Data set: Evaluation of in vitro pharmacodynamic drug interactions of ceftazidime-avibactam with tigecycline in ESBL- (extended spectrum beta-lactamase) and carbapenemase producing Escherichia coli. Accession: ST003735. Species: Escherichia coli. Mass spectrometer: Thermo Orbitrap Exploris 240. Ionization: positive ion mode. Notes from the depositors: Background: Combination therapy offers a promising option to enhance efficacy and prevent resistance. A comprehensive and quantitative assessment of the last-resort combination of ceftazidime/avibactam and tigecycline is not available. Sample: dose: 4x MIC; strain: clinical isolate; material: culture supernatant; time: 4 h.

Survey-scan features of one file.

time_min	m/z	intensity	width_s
16.46	74.0599	5.9e5	10
16.46	132.1034	1.2e5	10
16.48	100.0755	6.3e5	18
16.48	216.1340	8.0e4	202
16.48	106.0683	3.0e4	11
16.49	132.0653	9.8e5	7
16.49	122.0839	8.5e4	29
16.49	122.0710	3.9e4	6
16.49	198.1317	3.1e4	34
16.51	255.1337	5.0e4	41
16.51	89.0596	3.0e4	42
16.53	228.4166	6.3e4	105
16.53	116.0889	3.8e4	14
16.53	663.4526	3.7e4	44
16.54	238.1548	4.2e4	39
16.54	245.1130	3.9e4	31
16.54	283.1649	3.7e4	60
16.54	226.1800	3.2e4	22
16.56	132.0653	9.3e5	12
16.56	121.0646	9.1e4	28
16.56	122.0835	7.2e4	17
16.56	522.7746	7.0e4	19
16.56	182.1174	3.0e4	31
16.57	148.0774	1.1e5	51
16.60	115.0865	4.4e5	41
16.60	180.1130	3.7e4	14
16.60	259.2014	3.3e4	14
16.62	314.2070	3.7e4	21
16.62	240.1705	3.1e4	102
16.62	494.8111	2.9e4	7
16.63	184.1330	3.0e4	18
16.65	180.8975	3.1e4	32
16.67	106.0497	1.7e5	11
16.68	130.0861	6.7e5	38
16.68	134.0711	4.1e4	34
16.68	224.1280	3.9e4	145
16.68	166.0973	2.9e4	15
16.70	116.0678	1.2e5	17
16.70	117.0674	5.6e4	13
16.70	116.0747	4.3e4	7
16.70	194.0923	3.3e4	11
16.70	168.0766	2.8e4	12
16.73	356.2179	3.6e4	20
16.74	206.6368	5.7e4	43
16.76	120.0654	1.4e6	15
16.76	84.0806	3.4e5	15
16.76	106.0497	1.8e5	9
16.76	426.2226	3.7e4	35
16.78	473.7604	8.5e4	18
16.78	218.1497	3.3e4	42
16.78	276.1551	3.2e4	13
16.78	188.0705	3.2e4	59
16.79	150.0759	1.3e5	108
16.79	309.1668	2.9e4	17
16.81	429.7428	4.8e4	19
16.81	116.0889	4.6e4	20
16.81	684.2019	3.5e4	50
16.81	166.0531	3.1e4	23
16.81	133.0985	2.8e4	5
16.82	122.0711	4.3e4	12
16.82	190.1437	3.9e4	12
16.82	218.9741	2.8e4	6
16.84	90.0548	1.2e6	13
16.84	151.0351	1.9e5	15
16.84	181.0970	9.4e4	45
16.84	132.0986	7.2e4	28
16.84	147.0810	3.1e4	73
16.84	288.1915	2.9e4	49
16.85	110.0085	7.6e4	10
16.87	473.2590	1.9e5	17
16.87	184.1330	3.5e4	42
16.88	147.1126	9.0e5	57
16.88	556.8029	7.4e4	22
16.88	186.9808	4.3e4	18
16.88	253.1181	2.8e4	10
16.90	117.0674	5.6e4	7
16.90	102.0912	3.3e4	6
16.91	645.4286	3.3e4	22
16.91	684.2018	3.1e4	17
16.91	180.1017	3.0e4	13
16.93	100.0756	6.3e5	21
16.93	323.2181	2.4e5	19
16.93	121.0646	7.4e4	46
16.94	117.0739	6.4e5	8
16.94	595.8027	5.8e4	23
16.94	260.1426	3.6e4	14
16.94	474.2619	3.2e4	19
16.94	161.0919	3.1e4	104
16.94	192.0865	2.9e4	32
16.97	132.0653	9.8e5	14
16.97	584.8119	6.2e5	21
16.97	228.4180	6.1e4	35
16.97	494.8113	2.9e4	17
16.99	390.2108	3.1e5	23
16.99	273.6483	1.3e5	28
17.01	390.8794	6.0e4	27
17.01	182.1174	3.7e4	15
17.01	289.1543	3.6e4	110
17.01	166.0973	3.0e4	16
17.02	312.1776	9.0e4	8
17.02	371.2037	4.3e4	18
17.02	546.2889	3.9e4	29
17.02	61.0105	3.7e4	49
17.02	196.1078	3.0e4	16
17.04	132.0653	9.7e5	9
17.04	103.0582	3.4e4	25
17.04	458.2538	3.3e4	17
17.04	274.1501	3.1e4	21
17.04	133.0981	3.0e4	12
17.05	284.1714	8.4e5	9
17.05	306.1532	4.6e4	8
17.05	802.3983	2.9e4	13
17.07	283.1749	3.7e4	39
17.07	116.0758	3.6e4	8
17.07	356.2178	3.2e4	14
17.07	302.2071	3.0e4	110
17.08	556.3013	1.3e5	25
17.08	266.1612	7.9e4	112
17.08	638.9229	3.4e4	15
17.08	596.3047	3.4e4	16
17.08	306.3062	2.9e4	17
17.10	130.0861	6.6e5	42
17.10	390.5451	1.7e5	20
17.10	140.0704	3.3e4	134
17.10	221.0953	3.3e4	57
17.11	106.0497	2.0e5	57
17.11	203.2228	4.1e4	12
17.11	70.0658	4.1e4	9
17.11	194.0922	3.2e4	8
17.11	798.4009	3.0e4	7
17.19	116.0534	4.8e4	49
17.19	102.0912	2.8e4	54
17.21	132.0653	9.5e5	5
17.21	148.0774	9.7e4	11
17.21	216.1229	3.4e4	21
17.21	122.0626	3.3e4	40
17.21	222.1235	3.2e4	19
17.21	168.0766	3.0e4	55
17.21	179.0926	2.9e4	14
17.21	234.1527	2.8e4	50
17.22	180.1130	3.6e4	87
17.24	122.0709	3.2e4	11
17.25	117.0739	6.6e5	7
17.25	122.0778	8.1e4	5
17.25	605.6520	6.3e4	23
17.25	542.2475	6.1e4	20
17.25	85.0759	3.0e4	21
17.27	133.0978	3.2e4	19
17.28	176.1109	3.4e4	6
17.28	238.1548	3.4e4	13
17.30	74.0963	2.4e5	65
17.30	139.1228	2.9e4	19
17.31	122.0710	3.2e4	7
17.31	259.2014	2.8e4	4
17.34	84.0806	3.9e5	39
17.34	279.0931	3.6e4	11
17.34	303.8834	3.5e4	19
17.34	61.0105	3.5e4	19
17.34	263.1424	2.9e4	19
17.36	605.3180	7.8e4	20
17.36	263.0824	5.2e4	23
17.38	100.0756	7.1e5	6
17.38	283.1649	4.1e4	49
17.38	218.1497	3.1e4	26
17.38	253.1544	3.0e4	6
17.39	90.0548	1.3e6	30
17.39	132.0654	9.9e5	12
17.39	74.0599	5.9e5	25
17.39	186.1235	4.3e4	43
17.39	133.0986	2.9e4	17
17.42	122.0627	3.5e4	19
17.42	152.1181	3.4e4	58
17.42	605.9866	3.3e4	17
17.42	168.0688	3.0e4	9
17.44	240.1704	3.3e4	73
17.44	356.2176	2.9e4	33
17.45	84.0806	3.3e5	9
17.45	188.0704	4.2e4	32
17.45	68.0494	3.0e4	35
17.47	494.8113	4.0e4	22
17.47	108.0555	3.2e4	14
17.48	116.0898	3.6e4	7
17.50	157.1334	3.3e4	74
17.50	250.1184	3.3e4	18
17.50	209.1031	3.2e4	6
17.50	257.1687	3.1e4	14
17.50	279.0930	3.0e4	11
17.51	132.0653	9.0e5	6
17.51	132.1039	1.4e5	11
17.51	288.1915	3.7e4	24
17.51	156.1129	3.3e4	37
17.53	120.0654	1.3e6	17
17.53	90.0548	1.1e6	4
17.53	130.0861	6.4e5	11
17.53	133.0316	4.7e5	171
17.53	148.0774	9.4e4	43
17.53	228.4165	5.9e4	42
17.53	292.1654	5.8e4	54
17.54	74.0599	5.8e5	19
17.54	759.5672	4.0e4	10
